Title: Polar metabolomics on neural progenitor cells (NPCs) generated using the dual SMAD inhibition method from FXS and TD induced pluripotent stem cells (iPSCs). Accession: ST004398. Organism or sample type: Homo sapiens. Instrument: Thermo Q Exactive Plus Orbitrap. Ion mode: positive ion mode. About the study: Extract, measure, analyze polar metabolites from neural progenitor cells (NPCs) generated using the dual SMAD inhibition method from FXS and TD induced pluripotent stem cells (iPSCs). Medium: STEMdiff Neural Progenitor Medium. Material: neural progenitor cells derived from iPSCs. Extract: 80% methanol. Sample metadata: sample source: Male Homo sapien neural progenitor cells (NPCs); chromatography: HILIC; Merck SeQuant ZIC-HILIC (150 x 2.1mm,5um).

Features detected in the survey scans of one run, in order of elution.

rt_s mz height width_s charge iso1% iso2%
288 387.195 1.7e5 13 - - -
288 167.083 1.6e5 13 - - -
288 192.087 1.2e5 20 - - -
288 158.118 1.2e5 26 - - -
288 102.067 1.2e5 174 - - -
288 226.024 1.1e5 17 - - -
288 328.139 1.0e5 41 - - -
288 488.394 9.9e4 58 - - -
288 121.078 9.8e4 14 - - -
288 345.087 8.7e4 20 - - -
288 93.070 8.2e4 16 - - -
288 280.162 7.7e4 172 - - -
288 165.091 6.6e4 46 - - -
288 155.107 6.6e4 48 - - -
288 129.055 6.1e4 43 - - -
288 121.065 5.4e4 17 - - -
290 144.081 4.4e5 14 1 12 62
290 212.085 7.2e4 16 - - -
290 209.154 6.4e4 44 - - -
290 270.109 5.9e4 11 - - -
290 164.115 5.1e4 34 - - -
291 190.086 2.6e5 13 - - -
291 166.097 1.8e5 43 - - -
291 207.113 1.6e5 16 - - -
291 397.111 1.0e5 11 - - -
291 244.063 9.5e4 17 - - -
291 174.076 7.8e4 47 - - -
291 185.128 7.0e4 34 - - -
291 153.091 6.9e4 14 - - -
291 186.076 5.6e4 31 - - -
291 166.123 4.7e4 17 - - -
291 170.129 4.4e4 20 - - -
293 147.113 2.5e5 187 - - -
293 250.043 1.3e5 20 - - -
293 177.113 1.2e5 134 - - -
293 178.097 9.6e4 65 - - -
293 295.158 9.2e4 19 - - -
293 170.118 7.0e4 50 - - -
293 74.080 6.4e4 34 - - -
293 316.136 6.0e4 20 - - -
293 119.069 6.0e4 16 - - -
293 175.119 5.9e4 26 - - -
294 276.144 2.1e5 20 - - -
294 261.121 1.2e5 56 - - -
294 142.948 5.5e4 38 - - -
294 116.062 5.4e4 31 - - -
294 150.077 5.2e4 33 - - -
294 209.103 4.6e4 20 - - -
294 125.090 4.6e4 7 - - -
295 141.066 1.4e5 131 - - -
295 216.124 5.3e4 21 - - -
295 160.087 4.5e4 10 - - -
295 172.146 4.4e4 26 - - -
297 149.071 9.1e4 172 - - -
297 201.123 7.4e4 40 - - -
297 531.408 6.9e4 48 - - -
297 232.075 5.7e4 30 - - -
297 198.124 5.3e4 50 - - -
297 290.134 5.1e4 14 - - -
297 183.088 5.0e4 10 - - -
297 267.159 5.0e4 26 - - -
297 176.143 4.8e4 33 - - -
297 199.108 4.6e4 11 - - -
297 522.597 4.4e4 26 - - -
297 154.061 4.2e4 27 - - -
298 146.980 3.7e5 9 - - -
298 139.098 2.8e5 17 - - -
298 189.073 2.3e5 14 - - -
298 197.128 5.0e4 13 - - -
298 186.113 4.9e4 23 - - -
298 143.040 4.4e4 21 - - -
300 128.954 4.8e5 26 - - -
300 159.028 2.2e5 14 - - -
300 117.074 6.3e4 31 - - -
300 70.066 5.9e4 9 - - -
300 284.170 5.6e4 48 - - -
300 180.113 5.5e4 40 - - -
300 382.876 5.5e4 21 - - -
300 171.138 5.3e4 29 - - -
300 185.092 4.6e4 11 - - -
301 182.104 1.1e5 14 - - -
301 253.121 5.9e4 11 - - -
301 322.107 5.7e4 14 - - -
301 305.303 5.7e4 16 - - -
301 330.059 5.3e4 11 - - -
301 304.899 4.2e4 13 - - -
303 120.066 2.0e5 30 - - -
303 213.123 1.4e5 31 - - -
303 102.055 1.3e5 60 - - -
303 400.887 6.3e4 44 - - -
303 293.170 5.4e4 13 - - -
303 123.081 4.7e4 16 - - -
303 234.149 4.5e4 17 - - -
303 629.378 4.4e4 17 - - -
303 130.123 4.0e4 13 - - -
303 200.128 4.0e4 16 - - -
304 164.067 3.1e5 71 - - -
304 407.269 2.1e5 61 - - -
304 181.097 3.6e4 13 - - -
306 141.051 9.0e4 46 - - -
306 212.105 5.7e4 20 - - -
306 201.052 5.6e4 10 - - -
306 205.086 5.3e4 30 - - -
306 122.007 5.1e4 10 - - -
306 243.186 4.7e4 9 - - -
306 396.916 4.5e4 11 - - -
306 257.150 3.6e4 9 - - -
307 139.018 1.4e5 95 - - -
307 116.053 6.6e4 54 - - -
307 286.237 6.1e4 34 - - -
307 113.060 4.6e4 14 - - -
308 164.038 3.8e5 13 - - -
308 146.027 3.0e5 16 - - -
308 100.022 9.5e4 16 - - -
308 316.954 7.0e4 13 - - -
308 94.046 6.4e4 37 - - -
310 129.102 4.6e5 21 - - -
310 84.081 1.8e5 60 - - -
310 339.264 1.4e5 31 - - -
310 308.091 8.1e4 94 - - -
310 148.060 6.9e4 14 - - -
310 192.024 6.8e4 10 - - -
310 217.104 5.8e4 10 - - -
311 262.165 2.3e5 24 - - -
311 284.197 1.7e5 47 - - -
311 182.092 6.9e4 58 - - -
311 448.290 6.2e4 46 - - -
313 132.096 1.5e5 10 - - -
313 203.103 1.0e5 17 - - -
313 408.272 7.0e4 53 - - -
313 560.471 6.6e4 60 - - -
313 206.103 5.2e4 43 - - -
313 260.124 5.0e4 13 - - -
313 226.122 4.9e4 20 - - -
313 150.091 4.5e4 19 - - -
313 214.108 4.4e4 14 - - -
313 174.112 4.0e4 20 - - -
313 232.119 3.9e4 10 - - -
313 207.124 3.9e4 23 - - -
314 253.085 1.4e5 17 - - -
314 216.058 1.1e5 11 - - -
314 217.154 8.8e4 14 - - -
314 117.139 6.8e4 13 - - -
314 211.097 4.8e4 14 - - -
314 217.119 4.5e4 16 - - -
316 122.081 3.8e5 57 - - -
316 144.102 3.2e5 18 - - -
316 200.176 2.4e5 13 - - -
316 236.124 1.2e5 11 - - -
316 326.192 7.5e4 9 - - -
316 193.064 7.2e4 19 - - -
316 329.142 7.0e4 7 - - -
316 348.174 6.5e4 7 - - -
316 106.087 5.8e4 36 - - -
316 268.139 4.9e4 13 - - -
316 174.132 4.6e4 7 - - -
317 176.066 4.9e5 10 - - -
317 210.079 1.3e5 11 - - -
317 162.022 1.2e5 13 - - -
317 370.233 9.5e4 13 - - -
317 148.097 7.6e4 60 - - -
317 199.169 5.0e4 29 - - -
317 194.154 4.8e4 16 - - -
317 78.956 4.4e4 17 - - -
318 89.108 4.2e5 47 - - -
318 302.123 1.0e5 19 - - -
318 221.092 7.8e4 11 - - -
318 377.229 5.5e4 36 - - -
318 493.306 5.2e4 7 - - -
318 234.056 3.5e4 10 - - -
320 146.165 3.2e5 47 - - -
320 173.129 2.3e5 20 - - -
320 188.176 1.7e5 56 - - -
320 121.076 9.3e4 17 - - -
320 88.048 6.9e4 36 - - -
320 118.069 6.3e4 54 - - -
320 209.103 5.7e4 13 - - -
320 203.223 5.6e4 16 - - -
320 158.165 5.4e4 14 - - -
321 168.077 1.7e5 17 - - -
321 158.081 1.4e5 18 - - -
321 127.123 5.9e4 10 - - -
323 250.051 4.6e5 61 - - -
323 215.154 4.4e5 7 - - -
323 278.065 3.8e5 11 - - -
323 115.087 3.4e5 179 - - -
323 129.139 3.1e5 37 - - -
323 157.079 2.0e5 7 - - -
323 139.087 2.0e5 36 - - -
323 472.176 2.0e5 6 - - -
323 299.043 1.9e5 7 - - -
323 110.060 1.4e5 81 - - -
323 208.100 1.4e5 18 - - -
324 184.060 4.0e5 14 - - -
324 263.083 3.8e5 8 - - -
324 190.107 2.8e5 188 - - -
324 97.040 1.6e5 181 - - -
324 124.041 1.0e5 11 - - -
325 202.071 3.3e5 13 - - -
325 194.085 2.6e5 21 - - -
